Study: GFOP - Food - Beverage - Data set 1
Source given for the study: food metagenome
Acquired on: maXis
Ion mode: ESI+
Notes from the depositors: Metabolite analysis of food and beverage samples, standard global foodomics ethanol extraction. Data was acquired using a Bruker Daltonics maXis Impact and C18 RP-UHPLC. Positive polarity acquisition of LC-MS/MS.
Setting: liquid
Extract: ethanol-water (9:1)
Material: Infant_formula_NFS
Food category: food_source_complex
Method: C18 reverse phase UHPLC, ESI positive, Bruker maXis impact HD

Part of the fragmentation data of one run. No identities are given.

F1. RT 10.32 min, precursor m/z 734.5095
mz Abundance
109.1025 2
127.1116 29
128.1148 2
184.0729 13
185.0791 2
201.1478 3
261.0612 1
265.1053 1
265.1394 2
275.0865 1
293.0877 2
304.2621 2
327.2529 100
328.2552 27
329.2582 3
419.1930 3
421.2010 1
493.3562 3
545.2986 2
546.2947 1
547.2977 1
590.5376 1
597.4918 4

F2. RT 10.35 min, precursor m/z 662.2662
mz Abundance
127.1121 8
195.0887 6
284.8146 4
327.2526 28
328.2574 7
349.2327 14
493.3507 100
494.3539 33
622.0203 4

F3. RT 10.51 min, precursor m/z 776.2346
mz Abundance
91.0579 5
149.0435 4
167.0536 5
184.0716 28
223.0620 31
224.0622 6
225.0431 11
266.9969 6
281.0488 14
285.0099 21
286.0071 6
297.0803 9
299.0608 40
300.0632 11
301.0581 6
341.0147 8
342.0179 3
355.0691 100
356.0703 32
357.0677 18
358.0653 5
359.0285 30
360.0286 10
361.0270 7
371.1017 30
372.1012 12
373.0993 4
415.0374 5
429.0876 21
430.0900 9
431.0930 4
445.1177 8
446.1196 7
447.1196 3
507.3649 15
508.3809 3

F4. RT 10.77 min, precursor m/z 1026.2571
mz Abundance
127.1114 8
155.1432 5
201.1440 1
327.2527 44
328.2554 11
329.2575 2
355.2840 100
356.2868 25
357.2890 4
419.1899 1
521.3849 6
522.3866 14
523.3878 14
524.3885 5
525.3959 1
545.2980 1
573.3370 3
575.3262 2
699.4321 4
700.4292 2
701.4248 1
717.4445 1
727.4625 2
728.4665 1
729.4540 1

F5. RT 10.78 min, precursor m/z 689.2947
mz Abundance
127.1124 3
155.1444 2
195.0897 2
327.2501 9
328.2574 2
349.2374 4
350.2384 2
355.2843 14
356.2863 4
377.2663 11
378.2722 4
521.2623 1
521.3809 100
522.2952 1
522.3840 35
523.3937 4
619.5337 1
686.4293 2

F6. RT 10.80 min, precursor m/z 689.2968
mz Abundance
155.1432 5
327.2493 5
349.2357 11
355.2876 15
377.2646 6
378.2689 8
521.3803 100
522.3853 32
523.3839 6
619.5220 5
620.5306 7
686.4399 7
687.4501 4

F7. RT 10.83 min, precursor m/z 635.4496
mz Abundance
264.2669 4
309.2021 26
310.2072 9
325.2365 4
327.2574 8
349.2266 4
491.3350 30
492.3339 11
633.4438 5
635.4490 100

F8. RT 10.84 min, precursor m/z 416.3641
mz Abundance
107.0495 5
150.0651 15
151.0749 100
152.0809 14
164.0799 5
177.0899 5
191.1054 21
205.1218 5
416.3619 23

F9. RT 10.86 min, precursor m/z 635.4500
mz Abundance
309.2054 14
325.2330 7
347.2220 5
491.3385 33
492.3212 6
492.3528 8
633.5021 5
635.4503 100

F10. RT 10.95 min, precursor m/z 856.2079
mz Abundance
223.0634 11
224.0772 5
225.0417 4
227.0448 4
239.0915 4
283.0189 28
285.0089 11
287.0134 6
299.0631 17
300.0607 7
301.0595 6
355.0681 21
356.0714 24
357.0696 25
358.0657 9
359.0258 7
360.0279 8
361.0268 11
362.0325 4
371.0998 11
372.1042 11
373.0982 9
374.0993 5
375.0790 5
429.0963 6
430.0891 6
432.0906 6
447.1146 8
448.1184 4
575.5087 5
607.5623 5
685.5418 9
686.5424 11
856.2052 100

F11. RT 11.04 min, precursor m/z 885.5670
mz Abundance
104.9922 14
158.9653 5
279.0077 21
329.2414 33
330.2451 5
403.2795 5
411.3172 4
601.2872 4
607.5663 22
608.5746 12
629.5486 6
630.5541 4
647.5547 10
648.5632 3
669.5418 7
670.5659 4
743.5371 10
759.5708 10
760.5979 7
761.5768 4
825.5464 3
826.5592 3
885.5684 100

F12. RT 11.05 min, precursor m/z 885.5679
mz Abundance
104.9921 14
267.2622 3
279.0068 17
280.0085 3
283.0158 3
329.2413 40
330.2451 8
363.2872 3
403.2868 6
607.5674 22
608.5670 7
629.5496 5
630.5482 3
647.5557 6
648.5663 3
669.5469 6
715.5408 3
743.5466 12
744.5580 5
759.5766 17
760.5818 8
798.5573 4
825.5525 4
885.5669 100

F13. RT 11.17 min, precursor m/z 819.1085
mz Abundance
81.0697 3
127.1125 6
155.1419 24
156.1472 4
355.2837 100
356.2879 26
357.2928 7
383.3149 55
384.3171 14
601.3646 4
755.5061 3

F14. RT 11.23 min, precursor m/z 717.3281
mz Abundance
355.2819 10
377.2640 18
383.3134 8
549.4131 100
550.4189 35
551.4146 6

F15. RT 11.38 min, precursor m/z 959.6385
mz Abundance
591.3685 4
603.5326 5
604.5571 4
905.7613 7
907.7809 4
939.6369 4
957.6656 4
959.6399 100

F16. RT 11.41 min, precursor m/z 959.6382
mz Abundance
261.1701 4
603.5289 7
604.5341 4
905.7548 8
957.6577 4
959.6409 100

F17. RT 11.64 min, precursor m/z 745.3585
mz Abundance
155.1452 5
195.0861 7
383.3137 20
384.3170 4
405.2987 13
577.3763 6
577.4435 100
578.4487 37
579.4509 5

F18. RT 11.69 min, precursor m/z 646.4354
mz Abundance
90.9753 3
137.1285 2
155.1431 6
156.1447 2
264.2697 2
383.3140 27
384.3192 7
405.2971 16
406.2994 6
577.4457 100
578.4474 37
579.4491 11

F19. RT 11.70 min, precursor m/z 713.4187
mz Abundance
155.1438 5
162.9985 4
383.3167 23
405.2934 6
577.4443 100
578.4483 49
579.4547 12
711.4240 7

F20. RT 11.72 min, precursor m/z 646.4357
mz Abundance
155.1428 10
282.2738 3
383.3151 29
384.3192 7
405.2989 18
577.4420 100
578.4487 29
579.4462 4
644.6049 5

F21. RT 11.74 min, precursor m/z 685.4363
mz Abundance
685.4365 100

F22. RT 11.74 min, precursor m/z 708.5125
mz Abundance
363.1758 2
439.2032 8
440.2050 4
495.1909 4
495.2656 77
496.2708 25
497.2706 5
551.3296 96
552.3319 34
553.3445 6
577.4383 2
607.3908 100
608.3937 49
609.3978 12
610.4012 2
663.4543 88
664.4591 45
665.3992 2
665.4583 9
705.4478 2
708.5130 3

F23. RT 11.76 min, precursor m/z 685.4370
mz Abundance
685.4373 100

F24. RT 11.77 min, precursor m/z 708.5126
mz Abundance
383.1391 1
439.2058 11
440.2070 3
495.2669 69
496.2685 23
497.2729 4
551.3286 93
552.3322 34
553.3357 7
607.3913 100
608.3960 43
609.3951 7
663.3269 1
663.4541 87
664.4576 38
665.4579 7
666.4645 1
708.5132 2

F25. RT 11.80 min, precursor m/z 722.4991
mz Abundance
495.2679 5
496.2705 2
551.3288 5
552.3342 3
577.4050 2
578.4130 1
607.3913 6
608.3951 3
663.4552 5
664.4560 2
685.4373 100
686.4401 28
687.4506 1
703.4441 1

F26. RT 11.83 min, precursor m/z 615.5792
mz Abundance
615.4344 4
615.5805 100

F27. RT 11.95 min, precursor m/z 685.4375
mz Abundance
559.5213 8
615.4930 54
616.4993 19
617.5011 6
683.4454 7
685.4395 100

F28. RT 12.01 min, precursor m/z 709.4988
mz Abundance
184.0741 8
495.2679 13
551.3311 9
607.3901 19
608.4027 5
641.5109 100
642.5134 36
643.5243 9
663.4532 11
664.4570 6
690.4578 8
705.7990 22
706.1328 34
706.4708 25
706.8126 13

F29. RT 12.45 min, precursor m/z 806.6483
mz Abundance
805.5706 2
805.6154 2
806.6505 100

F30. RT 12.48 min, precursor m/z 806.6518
mz Abundance
804.5729 2
806.6506 100

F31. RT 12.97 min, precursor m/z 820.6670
mz Abundance
648.5659 3
820.6667 100

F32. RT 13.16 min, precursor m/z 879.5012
mz Abundance
158.9639 2
200.9480 5
226.9502 7
283.0169 20
286.9892 80
287.9955 7
288.9938 2
304.9998 9
336.9259 5
362.9257 2
404.9126 4
437.1986 2
461.2041 5
472.9033 3
540.8820 2
601.2668 1
601.5145 6
602.5200 3
605.5456 1
623.2656 3
717.4390 2
861.4720 1
879.4986 100
